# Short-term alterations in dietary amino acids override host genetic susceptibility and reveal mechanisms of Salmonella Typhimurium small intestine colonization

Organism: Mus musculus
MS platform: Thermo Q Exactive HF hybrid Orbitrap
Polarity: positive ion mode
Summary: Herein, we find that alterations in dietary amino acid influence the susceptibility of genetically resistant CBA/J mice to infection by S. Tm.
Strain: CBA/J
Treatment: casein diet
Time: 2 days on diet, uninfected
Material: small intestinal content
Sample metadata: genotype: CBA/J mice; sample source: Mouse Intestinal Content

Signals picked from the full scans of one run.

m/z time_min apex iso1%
324.155 6.32 4.8e5 17
74.096 6.34 3.4e6 -
500.355 6.34 4.2e5 23
695.378 6.34 4.0e5 35
171.169 6.37 2.8e6 -
325.038 6.37 3.4e5 12
497.134 6.38 7.4e5 -
303.056 6.39 8.3e5 11
141.066 6.40 3.4e5 -
401.287 6.40 3.5e5 19
280.129 6.41 8.5e5 14
367.143 6.41 8.0e5 14
519.116 6.41 3.0e5 -
282.142 6.41 1.2e6 -
260.160 6.41 8.5e5 -
539.160 6.42 2.1e6 18
302.111 6.42 1.6e6 11
281.074 6.42 1.6e6 -
294.142 6.42 7.1e5 13
517.178 6.42 6.2e5 25
494.258 6.42 5.2e5 24
561.141 6.42 4.1e5 -
118.086 6.42 1.8e6 -
233.150 6.42 3.1e5 11
153.158 6.43 2.5e6 -
213.123 6.43 1.8e6 -
339.164 6.43 1.2e6 14
312.153 6.43 6.8e5 -
290.171 6.43 3.3e5 14
545.254 6.43 3.1e5 27
187.108 6.44 2.3e6 9
261.144 6.44 4.8e5 -
559.249 6.44 4.5e5 31
317.182 6.44 3.7e5 -
213.123 6.45 1.9e6 -
268.127 6.45 1.4e6 12
495.245 6.45 8.5e5 29
411.221 6.45 3.2e5 20
383.116 6.45 6.1e5 -
246.145 6.47 6.6e5 14
154.162 6.48 3.7e5 8
347.095 6.48 6.0e5 -
295.129 6.48 3.4e5 -
461.260 6.49 3.7e5 20
147.121 6.49 3.6e5 -
213.123 6.50 1.6e6 -
353.179 6.53 3.4e5 17
666.286 6.54 4.3e5 29
733.351 6.54 3.3e5 -
430.266 6.54 8.2e5 23
672.294 6.54 7.5e5 29
452.248 6.55 1.4e6 -
72.255 6.55 3.2e5 -
213.123 6.55 3.1e6 -
219.134 6.55 1.6e6 -
241.116 6.55 1.4e6 -
472.277 6.56 1.8e6 22
267.134 6.56 1.4e6 14
494.259 6.57 3.2e6 22
241.116 6.59 2.3e6 10
219.134 6.59 2.1e6 11
397.169 6.59 1.0e6 15
462.232 6.60 5.3e5 21
324.153 6.60 5.0e5 13
253.118 6.60 4.6e5 13
375.187 6.61 5.1e5 16
884.438 6.61 4.9e5 101
383.116 6.62 1.4e6 13
302.171 6.62 4.9e5 17
187.108 6.62 1.5e6 -
118.086 6.62 1.5e6 -
244.079 6.62 3.5e5 -
204.056 6.62 1.4e6 19
219.027 6.62 4.0e5 11
346.137 6.62 3.2e5 15
344.182 6.63 3.3e5 -
310.176 6.63 2.1e6 15
468.243 6.63 5.3e5 20
446.261 6.63 4.3e5 20
373.281 6.63 3.8e5 -
173.092 6.63 3.5e5 9
396.177 6.64 3.0e5 -
118.086 6.65 1.4e6 -
371.132 6.66 3.2e5 20
197.090 6.67 1.7e6 8
256.082 6.67 5.9e5 11
334.140 6.69 1.1e6 17
141.066 6.69 5.1e5 8
175.108 6.69 1.4e6 8
261.145 6.70 1.1e6 -
277.089 6.71 9.3e5 12
230.096 6.71 4.4e5 10
551.282 6.72 1.9e6 26
118.086 6.72 1.3e6 -
753.336 6.73 5.8e5 36
342.163 6.73 3.0e5 15
320.182 6.74 4.6e5 17
283.126 6.74 3.2e5 -
201.984 6.75 6.3e5 -
731.354 6.75 2.3e6 35
318.166 6.75 7.7e5 14
312.153 6.76 1.5e6 13
608.283 6.76 3.7e5 39
447.245 6.76 3.6e5 22
290.171 6.77 1.5e6 12
148.043 6.77 2.6e6 6
284.160 6.77 6.3e5 16
127.050 6.77 3.4e5 -
203.980 6.78 6.8e5 -
245.948 6.78 5.0e5 -
247.129 6.79 1.7e6 -
223.966 6.79 4.8e5 -
214.127 6.79 8.4e5 -
346.091 6.79 7.7e5 -
283.129 6.80 3.3e5 13
203.980 6.80 1.3e6 -
377.192 6.80 1.6e6 -
118.086 6.80 1.3e6 -
102.128 6.80 3.6e5 8
219.010 6.81 1.3e6 -
120.011 6.81 8.2e5 -
294.155 6.81 5.4e5 -
625.919 6.81 5.8e5 15
144.009 6.82 3.5e5 -
332.181 6.83 1.3e6 -
120.011 6.83 9.7e5 4
620.963 6.83 6.8e5 14
821.940 6.83 3.0e5 18
219.010 6.83 1.6e6 4
323.003 6.83 7.6e5 6
319.140 6.84 4.3e5 -
176.092 6.84 5.2e5 -
826.895 6.84 3.1e5 27
212.103 6.85 1.0e6 9
616.819 6.85 5.7e5 73
247.140 6.86 7.4e5 -
122.027 6.86 4.5e5 6
312.111 6.86 3.6e5 -
577.262 6.87 3.2e5 -
430.230 6.88 4.9e5 -
240.036 6.88 1.5e6 8
260.160 6.88 6.9e5 -
303.166 6.88 6.3e5 -
192.033 6.88 6.1e5 6
329.182 6.88 3.1e5 -
342.130 6.89 1.6e6 15
395.192 6.89 3.6e5 23
295.129 6.90 2.4e6 14
317.182 6.90 5.9e5 15
248.132 6.90 4.2e5 -
258.108 6.91 2.1e6 11
280.090 6.91 9.1e5 11
229.118 6.91 2.0e6 11
269.111 6.91 6.2e5 11
281.113 6.91 4.0e5 14
325.148 6.91 3.4e5 15
298.137 6.91 3.1e5 -
262.018 6.91 3.0e5 -
239.103 6.91 5.3e5 13
277.089 6.92 1.1e6 10
228.134 6.92 7.1e5 13
278.117 6.92 5.7e5 13
322.212 6.93 3.9e5 18
268.127 6.93 1.6e6 10
377.214 6.95 5.8e5 13
133.074 6.96 8.5e5 -
154.059 6.96 1.5e6 -
118.086 6.96 1.1e6 -
102.128 6.97 4.2e5 -
575.303 6.97 3.1e5 24
136.048 6.98 1.1e6 -
219.134 6.98 3.5e5 14
114.066 6.98 7.9e5 -
217.130 6.99 8.4e5 9
154.059 7.00 2.5e6 -
133.074 7.00 2.2e6 6
136.048 7.00 1.2e6 -
285.128 7.01 1.4e6 9
131.693 7.01 4.9e5 -
132.462 7.01 4.6e5 -
525.285 7.01 8.2e5 15
416.197 7.01 6.9e5 12
176.041 7.01 3.1e5 -
114.066 7.02 9.0e5 -
126.103 7.02 6.7e5 -
423.271 7.02 8.7e5 24
136.048 7.03 1.4e6 -
205.118 7.03 9.5e5 -
118.086 7.04 1.0e6 -
576.287 7.04 6.9e5 34
264.143 7.04 4.4e5 -
292.202 7.05 3.1e6 18
118.086 7.05 1.0e6 -
658.413 7.05 7.2e5 -
387.271 7.07 6.1e5 16
769.445 7.07 3.3e5 42
465.201 7.08 3.3e5 22
118.086 7.08 1.1e6 -
245.074 7.08 9.1e5 8
134.019 7.08 3.1e5 -
791.427 7.08 3.0e5 47
276.155 7.09 1.2e6 12
568.291 7.09 4.5e5 -
515.282 7.09 3.8e5 -
232.129 7.10 1.8e6 10
545.797 7.10 4.5e5 68
254.111 7.10 2.2e6 9
298.137 7.10 1.2e6 13
286.083 7.10 4.6e5 11
537.264 7.11 4.4e5 25
264.101 7.11 4.2e5 -
704.382 7.12 3.0e5 41
467.250 7.12 7.7e5 24
303.130 7.12 1.5e6 12
118.086 7.12 1.1e6 -
187.108 7.12 6.3e5 -
314.171 7.12 3.2e5 18
342.166 7.13 8.4e5 17
377.192 7.13 5.8e5 20
333.105 7.13 4.1e5 15
312.111 7.13 3.3e5 13
311.124 7.14 9.7e5 15
201.030 7.14 5.0e5 -
348.053 7.14 4.8e5 -
269.111 7.14 3.0e5 -
189.123 7.15 1.5e6 8
259.005 7.15 6.5e5 -
179.049 7.15 5.2e5 -
550.262 7.15 4.5e5 25
211.105 7.15 3.6e5 10
247.129 7.15 9.5e5 11
212.103 7.15 6.4e5 10
288.155 7.15 6.0e5 15
531.277 7.15 4.1e5 23
342.156 7.15 1.1e6 17
310.186 7.15 3.7e5 15
357.213 7.16 3.8e5 17
310.138 7.17 4.9e5 -
297.156 7.17 4.7e5 15
658.424 7.18 3.2e5 34
658.377 7.18 6.8e5 34
680.358 7.18 5.1e5 32
578.260 7.19 7.7e5 26
600.242 7.19 6.4e5 24
303.145 7.19 2.7e6 21
534.277 7.19 6.2e5 24
259.092 7.19 4.6e5 -
496.288 7.20 6.5e5 21
244.129 7.20 6.0e5 11
173.092 7.22 1.2e6 -
217.118 7.22 1.1e6 -
291.095 7.22 3.9e5 14
269.113 7.22 8.3e5 13
348.176 7.22 6.1e5 15
578.245 7.23 3.3e5 31
189.123 7.23 1.3e6 -
330.166 7.23 3.3e5 13
376.171 7.24 9.2e5 18
173.092 7.25 2.4e6 9
318.166 7.25 4.1e5 -
563.818 7.25 3.6e5 -
563.317 7.27 6.5e5 23
129.102 7.27 3.5e5 9
337.112 7.27 7.4e5 13
467.298 7.27 4.1e5 23
315.130 7.27 4.1e5 14
437.239 7.27 4.1e5 25
518.295 7.29 5.6e5 55
318.106 7.30 6.3e5 13
296.124 7.30 6.5e5 14
419.213 7.31 4.2e5 18
120.065 7.33 1.8e6 -
161.092 7.33 9.0e5 7
247.129 7.34 1.3e6 12
410.156 7.34 3.0e5 18
447.158 7.36 8.7e5 -
431.213 7.36 6.3e5 -
347.192 7.36 4.8e5 16
322.212 7.36 3.1e5 -
276.155 7.37 1.1e6 -
233.113 7.37 1.1e6 9
369.174 7.37 6.3e5 15
239.100 7.37 5.2e5 12
262.140 7.37 1.1e6 13
335.095 7.37 5.3e5 -
484.240 7.37 4.2e5 -
164.029 7.37 4.2e5 -
132.077 7.38 1.6e6 -
284.122 7.38 1.3e6 12
254.111 7.38 6.0e5 11
401.146 7.38 4.5e5 18
298.137 7.38 4.2e5 -
757.387 7.38 4.1e5 -
255.095 7.38 3.7e5 -
328.111 7.38 3.6e5 -
509.148 7.38 1.1e6 -
379.164 7.38 9.2e5 17
232.129 7.38 9.1e5 11
283.140 7.38 7.2e5 -
382.169 7.38 3.9e5 15
326.132 7.39 3.5e5 -
175.071 7.40 2.0e6 -
366.213 7.40 1.1e6 -
705.429 7.40 5.2e5 -
325.148 7.40 5.0e5 15
355.159 7.40 7.4e5 -
301.083 7.40 6.0e5 11
280.139 7.40 5.5e5 13
663.319 7.40 3.5e5 32
441.282 7.40 3.1e5 45
292.202 7.40 2.8e6 -
333.177 7.40 6.8e5 15
303.166 7.40 6.2e5 13
175.071 7.41 2.5e6 -
279.101 7.42 3.4e6 11
205.118 7.42 3.0e6 10
148.043 7.42 1.8e6 -
288.155 7.42 5.1e5 14
423.197 7.42 5.0e5 20
500.178 7.42 3.9e5 -
374.284 7.42 6.4e5 -
293.205 7.42 5.1e5 -
478.196 7.43 6.6e5 19
458.251 7.43 4.4e5 32
373.281 7.44 3.4e6 -
652.366 7.44 3.7e5 -
322.080 7.44 3.5e5 13
148.043 7.44 2.0e6 6
498.340 7.45 3.2e5 -
472.324 7.46 3.6e5 25
562.226 7.46 4.1e5 29
593.290 7.46 3.7e5 25
538.206 7.47 3.0e5 -
224.113 7.47 2.0e6 -
731.408 7.47 7.1e5 37
929.433 7.47 6.4e5 53
584.207 7.47 5.0e5 -
571.308 7.47 3.3e5 -
907.451 7.47 5.4e5 42
423.191 7.47 3.1e5 -
350.101 7.48 4.2e5 12
347.156 7.49 2.9e6 14
438.196 7.49 1.3e6 18
311.132 7.49 1.0e6 13
710.372 7.49 8.5e5 84
405.228 7.49 6.9e5 17
416.214 7.49 4.7e5 19
289.150 7.49 4.4e5 -
306.166 7.49 4.2e5 16
369.138 7.49 3.2e6 14
477.219 7.49 5.5e5 18
175.108 7.49 4.5e5 -
224.113 7.50 2.6e6 -
412.180 7.50 6.0e5 17
243.095 7.50 3.7e5 10
390.198 7.50 3.2e5 23
264.101 7.50 4.0e5 12
315.177 7.51 1.6e6 14
310.140 7.51 1.1e6 17
375.187 7.51 7.5e5 17
332.121 7.51 6.4e5 15
640.327 7.51 3.2e5 30
224.113 7.51 3.2e6 -
246.145 7.51 6.3e5 13
300.155 7.51 3.5e5 20
772.359 7.52 4.2e5 79
450.256 7.52 3.9e5 19
618.346 7.52 3.2e5 -
401.287 7.52 2.7e6 19
528.266 7.52 1.0e6 22
761.368 7.52 3.5e5 85
345.177 7.52 3.2e5 17
331.161 7.52 3.1e5 14
600.314 7.53 8.0e5 28
591.350 7.53 4.9e5 30
750.378 7.53 1.1e6 -
393.138 7.54 1.4e6 15
240.095 7.54 7.1e5 9
371.156 7.54 6.4e5 17
750.879 7.55 8.3e5 53
311.124 7.55 1.6e6 16
284.122 7.55 3.0e5 14
408.185 7.56 1.0e6 17
301.151 7.56 5.7e5 14
348.176 7.56 4.7e5 17
262.140 7.57 3.6e5 -
191.103 7.58 1.3e6 -
386.203 7.58 5.9e5 -
361.172 7.58 4.5e5 -
572.220 7.58 3.0e5 25
509.148 7.58 4.5e5 20
356.143 7.58 3.3e5 14
335.095 7.58 3.1e5 -
334.161 7.59 6.1e5 15
213.085 7.60 7.6e5 9
191.103 7.61 1.9e6 7
297.108 7.61 3.0e5 15
218.125 7.61 8.3e5 -
389.239 7.61 3.5e5 19
269.161 7.62 2.8e6 13
